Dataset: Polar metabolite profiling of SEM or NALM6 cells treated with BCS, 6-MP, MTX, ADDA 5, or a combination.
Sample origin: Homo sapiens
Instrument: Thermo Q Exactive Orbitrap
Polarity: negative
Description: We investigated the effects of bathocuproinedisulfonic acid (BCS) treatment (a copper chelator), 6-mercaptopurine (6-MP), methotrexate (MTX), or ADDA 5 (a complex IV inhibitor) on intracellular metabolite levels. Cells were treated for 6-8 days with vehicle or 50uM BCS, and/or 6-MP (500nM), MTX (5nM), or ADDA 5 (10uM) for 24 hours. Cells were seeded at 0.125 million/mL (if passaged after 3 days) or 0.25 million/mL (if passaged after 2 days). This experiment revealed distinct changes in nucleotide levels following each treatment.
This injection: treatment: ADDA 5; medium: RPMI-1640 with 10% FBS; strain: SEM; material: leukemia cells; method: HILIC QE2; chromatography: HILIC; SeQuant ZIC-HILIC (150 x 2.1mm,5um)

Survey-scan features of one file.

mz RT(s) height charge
258.985 410 6.7e6 -
259.977 410 4.3e6 -
394.965 412 2.4e8 1
275.013 412 7.4e7 1
306.985 412 5.8e7 1
362.993 412 3.4e7 1
197.988 412 2.7e7 1
245.015 412 1.2e7 1
758.969 412 1.0e7 1
181.993 412 7.2e6 1
269.039 412 6.0e6 1
391.033 412 5.0e6 1
276.987 412 4.4e6 1
335.017 412 4.3e6 1
155.001 412 4.1e6 -
758.969 419 3.9e6 -
257.981 421 1.5e7 -
362.993 422 1.9e7 1
394.965 422 1.3e8 1
275.013 422 3.8e7 1
153.998 422 3.4e7 1
306.985 422 2.9e7 1
129.021 422 7.1e6 1
173.010 422 6.6e6 1
191.021 422 6.2e6 1
138.003 422 5.7e6 1
245.016 422 5.7e6 1
217.021 422 3.8e6 1
257.982 426 1.4e7 1
394.965 431 8.8e7 1
306.985 431 2.2e7 1
790.941 431 4.1e6 1
257.981 432 9.2e6 1
75.009 437 9.0e6 -
141.021 437 6.0e6 -
114.057 437 5.1e6 1
364.991 440 7.1e7 1
249.062 440 1.9e7 1
257.981 442 5.4e7 1
153.998 442 2.0e7 -
306.986 442 1.5e7 1
138.987 442 6.7e6 -
101.025 442 5.1e6 1
229.987 442 4.4e6 -
274.000 443 7.7e6 1
231.052 443 5.0e6 1
197.988 447 1.8e7 1
115.005 447 1.8e7 1
191.021 449 5.4e7 1
129.021 449 3.9e7 1
391.033 449 2.7e7 1
261.062 449 2.4e7 -
105.020 449 1.7e7 -
383.047 449 1.3e7 1
390.037 449 6.8e6 -
289.029 449 4.9e6 1
275.997 449 4.3e6 1
333.019 449 4.2e6 1
305.032 453 1.8e7 1
171.031 453 8.5e6 1
304.036 453 4.2e6 -
335.017 453 4.1e6 1
219.032 455 3.3e7 1
153.998 455 1.7e7 1
218.036 455 8.3e6 -
190.095 455 4.5e6 -
138.003 455 3.8e6 1
323.062 470 4.3e6 -
257.982 471 6.2e6 -
141.021 474 3.8e6 1
394.966 475 3.4e7 -
130.016 475 2.5e7 1
190.037 475 1.8e7 1
153.998 475 1.4e7 1
306.986 475 7.7e6 1
147.031 475 5.6e6 1
391.033 475 3.8e6 1
103.004 483 1.1e7 -
381.049 484 3.8e6 1
130.016 484 2.4e7 1
363.038 484 6.5e6 1
88.004 484 4.3e6 1
147.031 486 5.6e6 1
103.004 490 3.5e7 -
335.043 492 6.0e7 1
334.047 492 1.5e7 -
173.010 492 4.4e6 1
201.052 493 2.8e7 1
103.004 496 6.9e7 -
245.043 498 5.6e6 -
135.031 501 3.8e8 1
163.026 501 1.8e8 -
165.041 501 1.1e8 -
197.987 501 4.1e7 -
279.053 502 1.1e8 1
307.048 502 7.5e7 1
278.057 502 2.8e7 -
309.063 502 2.6e7 1
306.052 502 1.9e7 -
365.993 502 1.6e7 1
337.058 502 1.3e7 1
308.067 502 6.3e6 -
263.058 502 4.7e6 1
320.998 502 3.9e6 -
341.018 502 3.7e6 1
309.046 511 4.3e6 -
145.009 511 3.7e6 -
190.037 512 1.4e7 1
145.015 515 1.2e9 1
115.005 515 4.3e7 1
87.009 515 1.4e7 -
71.014 515 7.9e6 -
363.038 515 5.7e6 -
99.009 515 4.9e6 -
180.992 515 4.0e6 -
345.028 516 5.0e6 1
291.036 517 1.6e7 1
391.033 521 1.7e7 1
291.036 521 1.6e7 -
337.042 521 7.5e6 1
191.021 521 3.7e7 -
129.021 521 2.7e7 1
383.047 521 4.6e6 1
390.037 523 4.2e6 -
201.053 525 9.6e6 1
365.054 527 8.4e6 1
231.063 527 5.2e6 1
147.031 528 5.3e6 -
165.042 531 1.8e8 1
195.052 531 3.6e6 1
339.074 533 4.0e7 1
338.078 533 1.0e7 -
371.020 536 4.2e6 -
265.057 537 8.9e6 1
169.015 539 5.2e6 1
145.063 549 9.9e6 -
343.042 549 6.4e6 1
375.038 549 5.9e6 1
101.025 550 7.1e6 -
175.016 552 1.3e7 -
124.009 553 5.9e6 -
177.030 555 3.7e7 -
145.063 555 1.2e7 1
175.086 556 1.3e7 -
174.018 556 4.9e6 -
87.009 558 3.5e7 -
175.026 559 3.5e9 1
115.005 559 1.2e8 1
351.057 559 4.7e7 1
71.014 559 5.0e6 -
113.026 562 8.5e6 -
358.047 562 4.9e6 -
175.018 564 2.3e7 -
127.005 564 1.0e7 -
373.039 564 8.2e6 -
174.965 565 1.1e7 -
261.073 565 7.2e6 1
175.020 566 3.2e7 -
359.043 568 1.7e7 1
175.030 569 8.8e7 -
175.036 569 1.1e7 -
175.019 572 8.9e6 -
277.057 572 8.5e6 -
331.072 572 4.5e6 -
381.981 574 4.2e6 1
128.037 574 3.9e6 -
375.038 575 5.3e6 1
367.052 577 1.6e7 1
385.063 578 4.2e6 1
146.047 581 1.4e8 1
128.037 581 3.0e7 1
147.051 581 8.0e6 1
138.021 583 9.0e6 1
309.019 584 5.0e6 1
96.970 584 6.7e6 -
182.060 587 6.9e6 1
174.042 591 8.2e6 1
132.032 593 6.0e6 1
304.061 597 2.3e7 -
503.055 597 4.1e7 1
153.998 597 3.9e7 1
75.009 597 1.2e7 -
506.058 597 6.0e6 1
435.079 598 1.1e7 1
197.988 600 4.1e7 1
431.077 602 1.1e7 1
171.008 602 9.8e6 1
75.009 603 1.8e7 1
475.067 603 8.0e6 1
87.009 610 2.6e7 -
164.058 610 2.0e7 1
426.023 610 3.9e6 -
111.010 615 1.4e7 -
606.076 616 9.3e6 1
277.944 617 9.5e6 1
87.009 619 5.1e7 -
83.014 619 4.3e6 1
175.026 621 2.0e8 1
191.021 621 1.0e8 1
209.031 621 3.3e7 1
